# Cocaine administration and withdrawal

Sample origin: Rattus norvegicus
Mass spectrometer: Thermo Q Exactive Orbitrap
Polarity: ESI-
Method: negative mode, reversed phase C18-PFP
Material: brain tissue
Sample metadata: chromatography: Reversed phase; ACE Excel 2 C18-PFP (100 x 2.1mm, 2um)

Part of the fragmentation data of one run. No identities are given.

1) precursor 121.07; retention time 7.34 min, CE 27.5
76.94 = 5; 93.08 = 1; 120.95 = 100

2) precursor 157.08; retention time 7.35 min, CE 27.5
58.92 = 1; 85.11 = 1; 111.06 = 1; 112.11 = 2; 112.94 = 7; 114.08 = 1;
128.07 = 1; 137.90 = 2; 139.03 = 8; 157.09 = 100

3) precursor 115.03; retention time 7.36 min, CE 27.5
71.10 = 2; 97.05 = 1; 115.00 = 100

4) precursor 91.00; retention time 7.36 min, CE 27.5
58.98 = 4; 70.99 = 6; 88.89 = 3; 91.02 = 100

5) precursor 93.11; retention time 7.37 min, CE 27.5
92.00 = 4; 92.96 = 100

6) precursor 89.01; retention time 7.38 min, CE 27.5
70.94 = 1; 88.87 = 100

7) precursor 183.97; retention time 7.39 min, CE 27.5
57.20 = 9; 68.79 = 11; 73.01 = 5; 88.99 = 54; 92.96 = 6; 100.94 = 5;
109.00 = 16; 113.04 = 7; 121.20 = 21; 125.02 = 14; 136.91 = 11; 139.06 = 100;
140.07 = 8; 140.98 = 12; 151.94 = 3; 155.09 = 6; 157.17 = 4; 165.06 = 88;
166.13 = 6

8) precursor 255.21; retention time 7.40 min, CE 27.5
170.00 = 5; 181.16 = 3; 211.06 = 16; 236.14 = 10; 236.87 = 100; 237.85 = 6;
242.11 = 3; 245.85 = 12; 247.05 = 9; 255.06 = 28

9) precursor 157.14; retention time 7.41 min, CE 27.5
68.95 = 1; 95.10 = 2; 96.94 = 1; 111.03 = 3; 111.91 = 1; 112.99 = 6;
114.94 = 1; 126.99 = 1; 128.07 = 1; 138.16 = 1; 139.08 = 5; 157.11 = 100

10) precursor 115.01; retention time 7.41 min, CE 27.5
70.75 = 1; 87.01 = 1; 97.01 = 1; 115.11 = 100

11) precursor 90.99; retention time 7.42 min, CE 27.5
58.96 = 5; 71.00 = 8; 88.91 = 5; 90.85 = 100

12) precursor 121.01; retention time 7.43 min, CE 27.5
76.82 = 3; 92.10 = 1; 120.89 = 100

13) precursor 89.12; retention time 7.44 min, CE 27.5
59.00 = 1; 70.91 = 1; 89.01 = 100

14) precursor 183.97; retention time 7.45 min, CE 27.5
57.07 = 5; 69.02 = 9; 72.93 = 3; 88.83 = 42; 89.54 = 3; 93.13 = 6;
96.95 = 2; 98.09 = 4; 101.06 = 9; 109.05 = 11; 110.78 = 2; 111.97 = 3;
113.14 = 4; 122.04 = 7; 125.06 = 6; 126.31 = 3; 128.02 = 3; 139.11 = 66;
139.97 = 15; 140.85 = 7; 165.11 = 100; 166.00 = 25

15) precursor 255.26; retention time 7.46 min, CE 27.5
110.77 = 3; 164.50 = 2; 179.97 = 3; 211.04 = 33; 225.97 = 4; 232.48 = 3;
236.10 = 7; 237.03 = 100; 238.00 = 7; 245.83 = 8; 246.96 = 6; 255.16 = 28

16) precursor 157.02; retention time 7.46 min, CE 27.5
86.94 = 1; 99.04 = 1; 101.03 = 1; 111.10 = 1; 112.96 = 11; 127.07 = 1;
128.97 = 2; 138.83 = 7; 148.87 = 1; 156.98 = 100

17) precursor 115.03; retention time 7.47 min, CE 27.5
58.93 = 1; 86.93 = 1; 96.90 = 2; 115.03 = 100

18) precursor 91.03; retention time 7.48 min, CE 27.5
58.94 = 5; 70.96 = 9; 88.99 = 2; 90.94 = 100

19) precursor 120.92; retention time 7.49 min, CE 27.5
76.96 = 5; 120.96 = 100

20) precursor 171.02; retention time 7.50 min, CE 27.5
98.96 = 2; 100.85 = 2; 109.08 = 3; 113.00 = 2; 125.10 = 8; 126.49 = 9;
127.10 = 23; 138.94 = 2; 141.96 = 2; 149.97 = 3; 150.86 = 2; 151.99 = 4;
153.04 = 20; 153.96 = 2; 171.17 = 100
